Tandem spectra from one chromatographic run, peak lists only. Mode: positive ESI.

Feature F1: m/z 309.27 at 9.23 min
strong (>30%): 277.2018
medium (5-30%): 221.2100 233.1758 235.2953 245.2597 249.1461 251.1794 265.1440 273.3002 279.2244 291.2180
weak (<5%): 155.0829 247.1794 292.3099

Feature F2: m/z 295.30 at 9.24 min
strong (>30%): 235.1184 237.2104 263.1839
medium (5-30%): 181.1229 193.1544 203.2149 207.2281 211.2124 221.1871 249.2398 251.1228 259.1434 265.2287 277.2026

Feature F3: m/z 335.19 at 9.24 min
strong (>30%): 277.1025 291.0417 303.1821 317.3207
medium (5-30%): 207.1950 233.2705 247.0558 261.1313 275.2458 299.1430
weak (<5%): 237.2786 289.1157 304.2248 307.1783

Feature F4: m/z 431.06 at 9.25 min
strong (>30%): 372.8985 387.0818 399.3011 413.3649
medium (5-30%): 317.1433 329.1291 343.2714 357.4297 371.4367 386.3205 393.2422 395.2864 398.1306 412.3673

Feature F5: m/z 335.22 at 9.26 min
strong (>30%): 276.9972 291.0231 303.2812
medium (5-30%): 207.1903 209.0347 247.2598 259.0607 275.1851 299.2473 305.3412 307.2715 317.2159
weak (<5%): 279.0949 318.3077

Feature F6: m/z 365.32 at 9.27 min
strong (>30%): 185.1271 203.0569 262.2584 333.2605 347.2548
medium (5-30%): 237.0898 291.1296 301.3189 305.3029 307.3281 321.3463 334.3535 335.3080 348.2248

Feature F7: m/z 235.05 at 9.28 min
strong (>30%): 80.9870 175.1298 190.9794 203.1132 217.1009
medium (5-30%): 128.9356 135.0143 166.9589 177.0869 192.2033 193.0311 199.1959 201.9562 217.8625

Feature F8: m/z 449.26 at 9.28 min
strong (>30%): 235.0342 236.9757 321.2531 405.1340 417.2968 431.2039
medium (5-30%): 361.3173 373.0462 375.3032 387.2516 389.3582 390.8338 411.4105 413.3637

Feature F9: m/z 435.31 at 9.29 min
strong (>30%): 307.3328 403.3022 417.3070
medium (5-30%): 331.1846 359.2048 361.2703 373.3762 375.1820 377.0122 391.1918 399.2176 404.2820 405.2276 418.1978

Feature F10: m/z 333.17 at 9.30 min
strong (>30%): 274.9543 289.0797
medium (5-30%): 205.1473 233.2140 261.0375 271.1251 297.2490 301.2610 315.1990
weak (<5%): 248.2721 273.1917 277.2352 287.2798 295.2426

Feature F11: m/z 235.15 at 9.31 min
strong (>30%): 80.9325 175.1936 191.1302 203.1896 216.9975
medium (5-30%): 121.1088 176.9531 181.0766 189.0343 197.0811 205.0616 207.2243 218.2758 220.2543

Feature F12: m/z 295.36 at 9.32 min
strong (>30%): 237.0737 263.1436 277.2172
medium (5-30%): 192.7834 207.1626 221.2523 222.2259 235.0851 238.0767 245.0320 251.1291 259.0709 264.1701 278.3277

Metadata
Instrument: LTQ XL
Method: LTQ XL
Run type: blank
Dataset: SIO Pierwater Marine DOM extract by PPL Resin
Accession: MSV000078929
